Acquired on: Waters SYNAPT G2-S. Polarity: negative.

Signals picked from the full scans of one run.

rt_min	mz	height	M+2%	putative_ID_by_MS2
2.26	153.019	3.1e3	-
2.26	445.206	2.8e3	-
2.26	259.118	2.3e3	-
2.26	220.061	2.2e3	-
2.26	337.054	1.6e3	-
2.32	218.997	6.0e5	-	C7H7O6S-
2.32	275.023	2.5e5	-
2.32	371.097	2.1e5	-
2.32	203.002	9.6e4	-
2.32	245.012	3.5e4	-
2.32	393.080	3.1e4	-
2.32	359.134	2.8e4	-
2.32	383.097	2.4e4	-
2.32	242.997	1.9e4	-
2.32	377.144	1.8e4	-
2.32	175.025	1.3e4	-
2.32	161.024	9.5e3	-
2.32	195.066	9.0e3	-
2.32	399.127	3.9e3	-
2.32	355.102	3.4e3	-
2.32	385.112	3.3e3	-
2.32	135.045	3.2e3	-
2.32	409.153	2.8e3	-
2.32	183.103	2.6e3	-
2.32	320.117	2.1e3	-
2.32	165.056	2.0e3	-
2.32	381.139	1.3e3	-
2.40	263.103	1.8e6	-	Phenylacetylglutamine, C13H16N2O4 [M-H]-
2.40	178.051	1.8e6	-	C9H8NO3-
2.40	212.002	1.7e6	3
2.40	145.062	4.7e5	-
2.40	127.051	3.6e4	-
2.40	132.045	2.1e4	-
2.40	233.012	1.8e4	-
2.40	383.044	1.2e4	-
2.40	128.035	9.2e3	-
2.40	322.093	8.8e3	-
2.40	289.038	8.4e3	-
2.40	399.165	7.7e3	-
2.40	162.056	5.9e3	-
2.40	403.160	4.5e3	-
2.40	295.129	2.8e3	-
2.40	443.191	2.6e3	-
2.40	388.106	2.5e3	-
2.40	361.113	2.1e3	-
2.40	397.114	1.4e3	-
2.40	241.107	1.2e3	-
2.46	287.023	1.5e6	-
2.46	241.119	4.1e5	1
2.46	207.066	8.5e4	-
2.46	357.118	1.3e4	-
2.46	401.181	8.2e3	-
2.46	171.066	7.3e3	-
2.46	395.094	4.2e3	-
2.46	335.134	4.0e3	-
2.46	347.134	1.6e3	-
2.46	213.076	1.2e3	-
2.46	197.082	1.2e3	-
2.52	347.170	9.0e4	-
2.52	242.013	1.6e4	-
2.52	371.134	1.1e4	-
2.52	415.033	5.5e3	-
2.52	121.029	2.0e3	-
2.52	369.117	1.8e3	-
2.60	368.080	1.5e4	-
2.60	193.035	1.3e4	-
2.60	367.103	8.0e3	-
2.60	257.013	4.6e3	-
2.60	215.092	2.9e3	-
2.60	299.077	2.3e3	-
2.60	177.056	1.7e3	-
2.60	237.075	1.6e3	-
2.60	131.036	1.2e3	-
2.66	370.096	6.1e4	-
2.66	201.113	4.1e4	-	C10H17O4-
2.66	245.049	2.3e4	-
2.66	172.098	1.7e4	-
2.66	343.139	1.4e4	-
2.66	341.124	6.0e3	-
2.66	225.113	2.0e3	-
2.66	227.129	1.9e3	-
2.74	203.002	3.6e5	-	C7H7O5S-
2.74	345.155	6.3e4	-
2.74	350.087	3.3e4	-
2.74	373.114	3.0e4	-
2.74	349.150	5.0e3	-
2.74	157.087	3.3e3	-
2.74	308.117	1.9e3	-
2.74	333.119	1.7e3	-
2.74	363.128	1.3e3	-
2.88	187.008	6.2e6	-	C7H7O4S-
2.88	107.050	5.5e5	-
2.88	113.024	1.8e4	-
2.88	427.196	1.5e4	-
2.88	361.058	2.0e3	-
2.88	351.069	1.8e3	-
2.88	304.121	1.8e3	-
2.94	273.007	6.1e3	-
2.94	209.081	1.4e3	-
2.94	173.082	1.3e3	-
3.00	203.002	3.0e4	-	C7H7O5S-
3.00	359.134	5.9e3	-
3.00	254.994	2.0e3	-
3.00	384.075	1.2e3	-
3.00	465.196	1.2e3	-
3.08	145.062	3.7e4	-
3.08	375.129	2.1e4	-
3.08	165.056	1.5e4	-
3.08	368.080	1.5e4	-
3.08	401.142	1.4e4	-
3.08	557.059	7.5e3	-
3.08	403.196	6.7e3	-
3.08	397.110	6.3e3	-
3.08	447.223	5.8e3	-
3.08	263.103	2.1e3	-
3.08	445.206	1.4e3	-
3.13	185.082	5.0e4	-
3.13	401.180	1.0e4	-
3.13	431.227	6.8e3	-
3.13	429.211	4.7e3	-
3.13	403.159	4.5e3	-
3.13	343.138	3.4e3	-
3.13	178.051	2.2e3	-
3.13	333.154	2.2e3	-
3.13	171.102	1.8e3	-
3.13	429.137	1.7e3	-
3.13	495.184	1.7e3	-
3.13	329.124	1.6e3	-
3.13	469.168	1.5e3	-
3.21	372.111	4.8e4	-
3.21	239.090	7.7e3	-
3.21	478.171	5.0e3	-
3.21	219.123	4.2e3	-
3.21	349.149	2.7e3	-
3.21	397.150	2.5e3	-
3.21	357.118	2.3e3	-
3.21	445.170	1.7e3	-
3.27	321.155	9.9e3	-
3.27	212.002	9.0e3	-	C8H6NO4S-
3.27	267.134	6.7e3	-
3.27	341.124	2.1e3	-
3.35	439.159	3.5e4	-
3.35	363.165	2.4e4	-
3.35	461.142	4.0e3	-
3.35	431.152	3.6e3	-	C17H28NaO11-
3.35	441.173	3.3e3	-
3.35	507.145	2.7e3	-
3.35	285.133	2.2e3	-
3.35	405.175	1.2e3	-
3.41	393.064	2.5e3	-
3.47	449.201	5.6e3	-
3.47	370.096	4.9e3	-
3.47	371.096	2.5e3	-
3.47	273.043	2.4e3	-
3.47	492.186	1.8e3	-
3.47	303.107	1.7e3	-
3.55	219.064	2.1e4	-
3.55	153.092	6.6e3	-
3.55	385.185	6.3e3	-
3.55	425.180	4.5e3	-
3.55	347.170	4.1e3	-
3.55	385.149	3.5e3	-
3.55	287.050	2.4e3	-
3.55	141.092	2.1e3	-
3.55	135.045	1.9e3	-
3.55	411.201	1.7e3	-
3.55	495.221	1.5e3	-
3.55	346.159	1.3e3	-
3.60	387.201	1.3e4	-
3.60	229.017	5.5e3	-
3.60	455.188	2.3e3	-
3.60	146.061	1.9e3	-
3.60	362.161	1.7e3	-
3.60	349.185	1.2e3	-
3.68	243.123	4.5e3	-
3.68	207.063	4.5e3	-
3.68	265.106	2.5e3	-
3.74	361.149	2.0e4	-
3.74	447.222	7.0e3	-
3.74	383.132	6.8e3	-
3.74	399.164	4.0e3	-
3.74	343.139	3.4e3	-
3.74	401.180	2.8e3	-
3.74	193.050	1.6e3	-
3.74	253.106	1.2e3	-
3.74	381.117	1.2e3	-
3.82	459.149	3.1e4	-
3.82	481.131	1.2e4	-
3.82	245.093	7.0e3	-
3.82	325.092	4.5e3	-
3.82	283.118	3.8e3	-
3.82	222.973	3.7e3	-
3.82	335.134	2.4e3	-
3.82	239.127	1.8e3	-
3.88	385.168	9.1e3	-
3.88	241.108	3.5e3	-
3.88	449.201	3.0e3	-
3.88	197.118	2.2e3	-
3.88	289.166	1.7e3	-
3.88	471.183	1.2e3	-
